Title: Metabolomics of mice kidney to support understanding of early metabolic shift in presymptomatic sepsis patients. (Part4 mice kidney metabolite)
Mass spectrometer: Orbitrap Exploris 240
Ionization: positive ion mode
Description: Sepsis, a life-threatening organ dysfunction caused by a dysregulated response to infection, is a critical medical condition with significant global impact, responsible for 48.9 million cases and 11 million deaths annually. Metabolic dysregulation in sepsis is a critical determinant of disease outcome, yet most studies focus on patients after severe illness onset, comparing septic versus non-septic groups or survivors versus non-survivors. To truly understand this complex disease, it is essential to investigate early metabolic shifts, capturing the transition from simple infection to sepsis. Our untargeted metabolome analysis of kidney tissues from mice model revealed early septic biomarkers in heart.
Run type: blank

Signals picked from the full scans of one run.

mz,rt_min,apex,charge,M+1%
175.090,8.33,8.7e4,-,-
137.096,8.33,7.3e4,-,-
135.117,8.34,3.9e5,-,-
315.157,8.34,3.4e5,-,-
153.127,8.34,2.8e5,-,-
265.156,8.34,2.0e5,-,-
348.217,8.34,1.8e5,-,-
366.865,8.34,1.5e5,-,-
413.266,8.34,1.4e5,-,-
386.135,8.34,1.3e5,-,-
227.128,8.34,1.3e5,-,-
600.698,8.34,1.0e5,-,-
291.253,8.34,1.0e5,-,-
221.117,8.36,4.7e5,-,-
272.258,8.36,4.1e5,-,-
698.264,8.36,3.1e5,-,-
964.584,8.36,3.0e5,1,68
460.781,8.36,2.6e5,-,-
419.316,8.36,2.1e5,-,-
485.811,8.36,1.4e5,-,-
257.248,8.36,8.5e4,-,-
197.117,8.36,7.9e4,-,-
211.169,8.37,4.3e5,-,-
416.756,8.37,2.9e5,-,-
288.253,8.37,2.9e5,-,-
237.185,8.37,2.6e5,-,-
438.769,8.37,1.8e5,-,-
512.795,8.37,1.3e5,-,-
203.107,8.37,9.4e4,-,-
88.021,8.37,6.6e4,-,-
119.034,8.38,4.4e5,-,-
269.173,8.38,3.6e5,-,-
157.086,8.38,2.3e5,-,-
307.248,8.38,2.2e5,-,-
392.243,8.38,2.1e5,-,-
394.743,8.38,2.1e5,-,-
381.244,8.38,1.7e5,-,-
725.520,8.38,1.3e5,2,85
295.226,8.38,1.2e5,-,-
488.660,8.38,1.2e5,-,-
230.183,8.38,8.8e4,-,-
89.964,8.38,7.9e4,-,-
297.279,8.38,7.1e4,-,-
436.270,8.39,4.6e5,-,-
83.060,8.39,1.3e5,-,-
236.072,8.40,1.1e5,-,-
281.174,8.40,9.0e4,-,-
287.149,8.40,8.1e4,-,-
183.138,8.40,7.6e4,-,-
367.257,8.41,4.3e5,-,-
151.112,8.41,1.1e5,-,-
221.190,8.41,6.9e4,-,-
281.117,8.42,1.4e5,-,-
104.071,8.42,8.7e4,-,-
221.153,8.42,7.7e4,-,-
158.964,8.42,7.4e4,-,-
256.191,8.43,4.0e5,-,-
353.266,8.43,3.5e5,-,-
330.227,8.43,3.4e5,-,-
165.091,8.43,2.8e5,-,-
86.060,8.43,2.6e5,-,-
288.922,8.43,2.0e5,-,-
296.222,8.43,1.9e5,-,-
251.047,8.43,1.8e5,-,-
216.196,8.43,1.7e5,-,-
685.436,8.43,1.5e5,-,-
193.143,8.43,7.9e4,-,-
368.301,8.44,4.7e5,-,-
89.085,8.44,8.3e4,-,-
241.179,8.44,8.2e4,-,-
127.075,8.44,6.8e4,-,-
458.342,8.45,2.7e5,-,-
265.180,8.45,2.2e5,-,-
315.157,8.45,1.7e5,-,-
352.160,8.45,6.1e4,-,-
289.194,8.47,3.0e5,-,-
234.162,8.47,1.3e5,-,-
211.206,8.47,1.2e5,-,-
387.214,8.47,9.0e4,-,-
548.504,8.47,8.1e4,-,-
265.216,8.47,7.1e4,-,-
564.359,8.47,6.5e4,-,-
165.055,8.48,3.9e5,-,-
253.143,8.48,3.0e5,-,-
307.248,8.48,2.4e5,-,-
197.081,8.48,2.3e5,-,-
87.084,8.48,2.1e5,-,-
347.162,8.48,1.5e5,-,-
251.186,8.48,1.3e5,-,-
129.052,8.48,1.3e5,-,-
109.065,8.48,7.7e4,-,-
294.865,8.48,7.1e4,-,-
311.127,8.49,1.3e5,-,-
217.068,8.49,1.3e5,-,-
476.307,8.49,1.1e5,-,-
565.354,8.49,1.1e5,-,-
111.080,8.49,7.7e4,-,-
251.163,8.49,7.4e4,-,-
93.070,8.49,6.7e4,-,-
469.329,8.49,6.6e4,-,-
467.875,8.49,6.4e4,-,-
240.232,8.50,3.4e5,-,-
186.185,8.50,2.7e5,-,-
293.174,8.50,1.4e5,-,-
175.090,8.50,9.0e4,-,-
200.128,8.50,8.8e4,-,-
143.107,8.50,7.1e4,-,-
287.269,8.50,6.9e4,-,-
283.226,8.50,6.9e4,-,-
239.127,8.50,6.7e4,-,-
518.813,8.50,6.4e4,-,-
263.222,8.52,4.8e5,-,-
315.136,8.52,4.6e5,-,-
320.243,8.52,4.0e5,-,-
294.206,8.52,3.9e5,-,-
175.112,8.52,9.8e4,-,-
565.567,8.52,9.3e4,-,-
207.159,8.52,8.5e4,-,-
127.112,8.52,7.1e4,-,-
215.126,8.52,6.9e4,-,-
441.298,8.52,6.7e4,-,-
528.768,8.52,5.7e4,-,-
300.290,8.52,5.3e4,-,-
230.211,8.53,3.3e5,-,-
367.245,8.53,2.2e5,-,-
215.164,8.53,1.3e5,-,-
103.075,8.53,1.2e5,-,-
399.272,8.53,1.2e5,-,-
313.237,8.53,1.1e5,-,-
284.267,8.53,7.2e4,-,-
139.075,8.53,6.6e4,-,-
327.253,8.54,1.5e5,-,-
252.194,8.54,1.2e5,-,-
335.220,8.54,1.1e5,-,-
384.296,8.54,9.3e4,-,-
309.241,8.54,7.6e4,-,-
594.396,8.55,2.3e5,-,-
253.214,8.55,2.2e5,-,-
703.508,8.55,1.6e5,-,-
395.364,8.55,9.8e4,-,-
211.094,8.55,5.4e4,-,-
388.254,8.56,1.3e5,-,-
281.173,8.56,1.2e5,-,-
603.369,8.56,9.7e4,-,-
219.195,8.56,8.1e4,-,-
273.185,8.56,6.5e4,-,-
255.195,8.56,5.8e4,-,-
168.919,8.57,1.0e5,-,-
543.340,8.57,9.7e4,-,-
392.288,8.57,7.6e4,-,-
168.102,8.57,6.4e4,-,-
199.133,8.57,6.3e4,-,-
148.973,8.57,6.0e4,-,-
257.248,8.57,5.9e4,-,-
187.096,8.57,5.8e4,-,-
114.055,8.57,5.6e4,-,-
581.357,8.59,1.1e5,-,-
263.201,8.59,9.3e4,-,-
810.600,8.59,7.2e4,-,-
298.877,8.60,1.4e5,-,-
654.259,8.60,1.1e5,-,-
495.224,8.60,7.3e4,-,-
241.216,8.61,1.9e5,-,-
137.096,8.61,7.7e4,-,-
136.062,8.61,7.4e4,-,-
89.964,8.61,7.4e4,-,-
131.070,8.62,8.3e4,-,-
258.215,8.62,7.2e4,-,-
87.084,8.63,2.2e5,-,-
288.225,8.63,1.7e5,-,-
468.390,8.63,6.9e4,-,-
420.319,8.63,6.6e4,-,-
285.206,8.63,6.0e4,-,-
279.195,8.64,1.5e5,-,-
616.364,8.64,7.6e4,-,-
365.303,8.64,7.6e4,-,-
249.206,8.64,7.4e4,-,-
70.073,8.64,7.3e4,-,-
215.070,8.64,6.8e4,-,-
297.279,8.64,6.3e4,-,-
313.330,8.64,6.2e4,-,-
603.378,8.64,6.0e4,-,-
269.174,8.64,5.2e4,-,-
247.167,8.65,2.1e5,-,-
337.247,8.65,1.8e5,-,-
255.122,8.65,1.6e5,-,-
415.212,8.65,8.8e4,-,-
600.698,8.65,7.8e4,-,-
446.801,8.65,7.1e4,-,-
287.269,8.65,6.6e4,-,-
101.060,8.66,3.4e5,-,-
233.190,8.66,1.2e5,-,-
323.221,8.66,1.2e5,-,-
177.993,8.66,1.0e5,-,-
438.379,8.66,7.6e4,-,-
313.178,8.66,7.0e4,-,-
482.405,8.66,6.4e4,-,-
175.096,8.66,6.0e4,-,-
701.410,8.66,5.9e4,-,-
323.916,8.66,5.8e4,-,-
316.321,8.67,2.1e5,-,-
153.091,8.67,1.5e5,-,-
133.050,8.67,1.1e5,-,-
281.138,8.67,9.5e4,-,-
248.901,8.67,9.5e4,-,-
686.440,8.67,9.3e4,-,-
369.261,8.67,8.4e4,-,-
564.359,8.67,7.3e4,-,-
225.110,8.67,6.6e4,-,-
134.959,8.67,6.5e4,-,-
251.163,8.67,5.3e4,-,-
332.280,8.69,4.7e5,-,-
315.253,8.69,3.9e5,-,-
382.837,8.69,2.4e5,-,-
102.128,8.69,1.3e5,-,-
298.207,8.69,1.3e5,-,-
120.102,8.69,9.4e4,-,-
520.333,8.69,8.7e4,-,-
532.711,8.69,6.8e4,-,-
700.426,8.69,6.5e4,-,-
565.855,8.69,6.3e4,-,-
279.232,8.70,4.6e5,-,-
297.243,8.70,4.6e5,-,-
267.925,8.70,1.3e5,-,-
404.277,8.70,1.1e5,-,-
187.133,8.70,6.7e4,-,-
311.258,8.70,6.4e4,-,-
181.159,8.71,2.0e5,-,-
255.232,8.71,1.6e5,-,-
163.148,8.71,1.4e5,-,-
499.314,8.71,9.8e4,-,-
477.301,8.71,7.5e4,-,-
441.298,8.72,6.5e4,-,-
219.174,8.73,3.3e5,-,-
330.300,8.73,1.5e5,-,-
221.190,8.73,1.1e5,-,-
193.143,8.73,7.1e4,-,-
186.185,8.74,2.1e5,-,-
288.253,8.74,1.4e5,-,-
88.112,8.74,9.6e4,-,-
215.126,8.74,5.9e4,-,-
455.288,8.74,5.9e4,-,-
343.154,8.75,1.2e5,-,-
188.128,8.75,7.7e4,-,-
661.312,8.75,6.8e4,-,-
279.204,8.76,3.6e5,-,-
98.984,8.76,3.6e5,-,-
211.109,8.76,3.4e5,-,-
163.075,8.76,3.0e5,-,-
391.284,8.76,2.8e5,-,-
193.122,8.76,1.8e5,-,-
155.047,8.76,1.7e5,-,-
553.408,8.76,1.6e5,-,-
119.085,8.76,1.0e5,-,-
89.071,8.76,8.5e4,-,-
72.044,8.76,8.5e4,-,-
177.127,8.77,3.1e5,-,-
331.284,8.77,1.8e5,-,-
175.112,8.77,1.0e5,-,-
273.185,8.77,7.4e4,-,-
341.278,8.80,3.7e5,-,-
856.675,8.80,3.0e5,-,-
635.152,8.80,2.4e5,-,-
504.294,8.80,1.8e5,-,-
846.609,8.81,4.9e5,-,-
878.547,8.81,4.8e5,-,-
513.245,8.81,4.5e5,-,-
646.437,8.81,4.1e5,2,88
684.387,8.81,3.5e5,-,-
673.396,8.81,3.3e5,-,-
499.265,8.81,3.2e5,-,-
210.668,8.81,3.0e5,-,-
901.533,8.81,2.9e5,-,-
864.085,8.81,2.7e5,-,-
91.961,8.81,2.3e5,-,-
442.346,8.81,2.1e5,-,-
834.603,8.81,1.9e5,-,-
128.071,8.81,1.8e5,-,-
427.328,8.82,3.9e5,-,-
271.238,8.82,3.3e5,-,-
840.646,8.82,3.2e5,-,-
869.598,8.82,2.9e5,-,-
869.659,8.83,3.5e5,-,-
782.572,8.84,3.3e5,-,-
310.201,8.85,3.3e5,-,-
239.070,8.85,3.0e5,-,-
380.301,8.85,3.0e5,-,-
397.237,8.85,2.8e5,-,-
277.237,8.85,1.4e5,-,-
237.185,8.85,1.1e5,-,-
277.179,8.85,9.7e4,-,-
351.099,8.86,3.2e5,-,-
344.185,8.87,2.7e5,-,-
98.079,8.87,7.7e4,-,-
253.143,8.87,7.4e4,-,-
332.293,8.88,3.7e5,-,-
381.297,8.88,3.7e5,-,-
223.096,8.88,3.5e5,-,-
177.091,8.88,2.1e5,-,-
225.148,8.88,9.2e4,-,-
70.065,8.88,8.0e4,-,-
87.085,8.88,7.7e4,-,-
249.206,8.88,7.5e4,-,-
325.199,8.89,9.7e4,-,-
230.183,8.89,9.1e4,-,-
291.195,8.89,8.2e4,-,-
331.101,8.89,7.4e4,-,-
285.298,8.89,7.1e4,-,-
309.119,8.90,2.6e5,-,-
445.276,8.90,1.8e5,-,-
326.146,8.90,1.1e5,-,-
198.185,8.90,9.2e4,-,-
424.363,8.90,7.5e4,-,-
378.249,8.92,2.9e5,-,-
374.327,8.92,1.9e5,-,-
385.638,8.92,1.8e5,-,-
699.268,8.92,7.5e4,-,-
203.128,8.93,4.7e5,-,-
281.173,8.93,4.0e5,-,-
143.070,8.93,2.6e5,-,-
111.044,8.93,2.0e5,-,-
115.039,8.93,1.7e5,-,-
185.081,8.93,1.3e5,-,-
557.348,8.93,1.1e5,-,-
136.062,8.93,9.6e4,-,-
168.919,8.93,9.6e4,-,-
246.862,8.93,8.6e4,-,-
125.032,8.93,7.8e4,-,-
315.134,8.93,6.7e4,-,-
181.071,8.94,4.5e5,-,-
224.063,8.94,3.1e5,-,-
163.060,8.94,2.8e5,-,-
281.051,8.94,2.7e5,-,-
420.154,8.94,2.1e5,-,-
225.061,8.94,2.0e5,-,-
330.210,8.94,1.7e5,-,-
406.138,8.94,1.7e5,-,-
207.174,8.94,1.5e5,-,-
335.165,8.94,1.4e5,-,-
168.055,8.94,1.4e5,-,-
427.068,8.94,1.3e5,-,-
413.267,8.94,1.1e5,-,-
357.147,8.94,1.1e5,-,-
337.272,8.94,7.4e4,-,-
537.535,8.94,7.4e4,-,-
134.959,8.94,7.2e4,-,-
185.154,8.94,7.1e4,-,-
810.600,8.95,8.0e4,-,-
654.332,8.95,7.9e4,-,-
654.259,8.96,9.6e4,-,-
183.138,8.96,8.1e4,-,-
476.306,8.97,1.2e5,-,-
386.136,8.97,1.1e5,-,-
440.870,8.97,1.0e5,-,-
686.440,8.97,9.7e4,-,-
564.359,8.97,9.5e4,-,-
193.143,8.97,7.5e4,-,-
359.291,8.98,3.1e5,-,-
267.925,8.98,1.2e5,-,-
128.107,8.98,1.1e5,-,-
97.065,8.98,8.5e4,-,-
217.068,8.99,1.3e5,-,-
403.233,8.99,7.9e4,-,-
217.143,9.00,3.4e5,-,-
332.331,9.00,2.6e5,-,-
258.279,9.00,1.0e5,-,-
139.112,9.00,7.9e4,-,-
213.160,9.00,7.7e4,-,-
327.078,9.00,7.0e4,-,-
153.127,9.00,6.8e4,-,-
277.237,9.01,2.7e5,-,-
236.072,9.01,1.1e5,-,-
394.280,9.01,1.1e5,-,-
359.243,9.02,2.8e5,-,-
434.852,9.02,7.7e4,-,-
293.209,9.04,3.2e5,-,-
296.258,9.04,1.1e5,-,-
158.096,9.04,1.1e5,-,-
200.128,9.04,9.7e4,-,-
111.080,9.04,9.1e4,-,-
226.217,9.04,9.1e4,-,-
193.159,9.04,8.1e4,-,-
426.343,9.04,8.1e4,-,-
220.935,9.04,7.3e4,-,-
355.215,9.05,3.8e5,-,-
659.482,9.05,2.8e5,2,80
399.179,9.05,2.4e5,-,-
123.055,9.05,1.0e5,-,-
587.366,9.05,9.6e4,-,-
332.860,9.06,9.1e4,-,-
125.096,9.06,8.8e4,-,-
406.297,9.07,3.4e5,-,-
415.248,9.07,3.0e5,-,-
375.255,9.07,2.6e5,-,-
183.174,9.07,2.1e5,-,-
316.321,9.07,1.9e5,-,-
819.322,9.07,1.9e5,-,-
225.185,9.07,1.4e5,-,-
405.301,9.07,1.1e5,-,-
727.479,9.08,3.1e5,-,-
